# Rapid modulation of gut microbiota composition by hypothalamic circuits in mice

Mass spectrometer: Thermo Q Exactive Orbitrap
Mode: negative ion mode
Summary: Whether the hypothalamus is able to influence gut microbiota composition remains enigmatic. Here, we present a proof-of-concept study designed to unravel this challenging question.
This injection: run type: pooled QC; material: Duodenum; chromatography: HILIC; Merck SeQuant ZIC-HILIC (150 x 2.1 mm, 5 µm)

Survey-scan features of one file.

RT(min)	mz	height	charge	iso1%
1.34	134.0008	4.5e5	-	-
1.34	143.0361	4.2e5	-	-
1.34	285.1704	3.8e5	-	-
1.34	137.0256	3.1e5	-	-
1.34	71.0139	3.1e5	-	-
1.34	127.0414	2.9e5	-	-
1.34	201.1137	2.9e5	-	-
1.34	501.3216	2.4e5	-	-
1.34	61.9863	2.4e5	-	-
1.34	159.0674	2.0e5	-	-
1.34	329.2333	1.9e5	-	-
1.34	79.9575	1.2e5	-	-
1.34	185.1190	1.0e5	-	-
1.34	110.0260	5.4e4	-	-
1.34	146.0372	4.9e4	-	-
1.34	122.9771	3.9e4	-	-
1.40	375.2756	4.9e5	-	-
1.40	91.0015	4.8e5	-	-
1.40	100.9346	3.9e5	-	-
1.40	261.1342	2.9e5	-	-
1.40	94.0054	2.7e5	-	-
1.40	197.8086	2.3e5	-	-
1.40	283.1550	2.3e5	-	-
1.40	161.0830	1.7e5	-	-
1.40	165.0315	1.6e5	-	-
1.40	115.9220	1.5e5	-	-
1.40	135.0213	1.4e5	-	-
1.40	191.0104	1.4e5	-	-
1.40	136.8928	1.4e5	-	-
1.40	145.9248	1.1e5	-	-
1.40	128.9301	1.1e5	-	-
1.40	169.8351	1.0e5	-	-
1.40	171.8327	5.5e4	-	-
1.45	144.0677	4.7e5	-	-
1.45	405.2644	4.6e5	-	-
1.45	145.0518	4.6e5	-	-
1.45	195.0340	3.6e5	-	-
1.45	253.0495	2.5e5	-	-
1.45	467.2996	2.0e5	-	-
1.45	173.0828	1.8e5	-	-
1.45	161.0466	1.7e5	-	-
1.45	156.0676	1.6e5	-	-
1.45	110.0009	9.3e4	-	-
1.45	140.0366	8.9e4	-	-
1.45	136.0160	7.2e4	-	-
1.45	161.0115	6.6e4	-	-
1.45	181.0189	4.7e4	-	-
1.51	277.1224	5.6e5	-	-
1.51	443.2566	5.5e5	-	-
1.51	313.0993	5.4e5	-	-
1.51	375.1847	3.2e5	-	-
1.51	176.0395	3.0e5	-	-
1.51	183.0053	2.9e5	-	-
1.51	173.0465	2.5e5	-	-
1.51	142.0521	2.4e5	-	-
1.51	116.9084	2.4e5	-	-
1.51	118.9054	2.4e5	-	-
1.51	79.9567	1.9e5	-	-
1.51	243.1238	1.8e5	-	-
1.51	187.0621	1.7e5	-	-
1.51	325.1842	1.7e5	-	-
1.51	171.0787	1.4e5	-	-
1.51	251.0595	1.0e5	-	-
1.51	171.0674	9.1e4	-	-
1.51	163.0413	8.7e4	-	-
1.51	79.9553	8.4e4	-	-
1.51	151.0412	7.2e4	-	-
1.51	194.9976	5.8e4	-	-
1.56	175.0619	1.9e5	-	-
1.56	144.0465	3.0e4	-	-
1.62	415.2336	3.4e5	-	-
1.62	353.0337	1.3e5	-	-
1.62	399.2026	5.5e4	-	-
1.67	236.0051	4.4e5	-	-
1.67	385.1868	4.2e5	-	-
1.67	401.2184	3.4e5	-	-
1.67	261.0072	2.8e5	-	-
1.67	260.0232	2.6e5	-	-
1.67	243.9680	1.4e5	-	-
1.67	91.9909	1.2e5	-	-
1.67	84.9436	5.0e4	-	-
1.72	237.0617	4.9e5	-	-
1.72	137.0369	3.7e5	-	-
1.72	300.0571	2.1e5	-	-
1.72	174.0781	1.6e5	-	-
1.72	388.1804	1.2e5	-	-
1.78	188.0936	3.4e5	-	-
1.78	187.0256	2.4e5	-	-
1.78	379.2126	1.6e5	-	-
1.78	377.1972	1.1e5	-	-
1.78	374.1643	1.0e5	-	-
1.78	465.3217	9.5e4	-	-
1.78	303.0832	9.4e4	-	-
1.78	492.2782	9.3e4	-	-
1.78	189.0777	9.0e4	-	-
1.78	230.1034	8.9e4	-	-
1.78	110.0260	4.6e4	-	-
1.83	159.0309	4.6e5	-	-
1.83	275.0350	3.5e5	-	-
1.83	366.1019	2.7e5	-	-
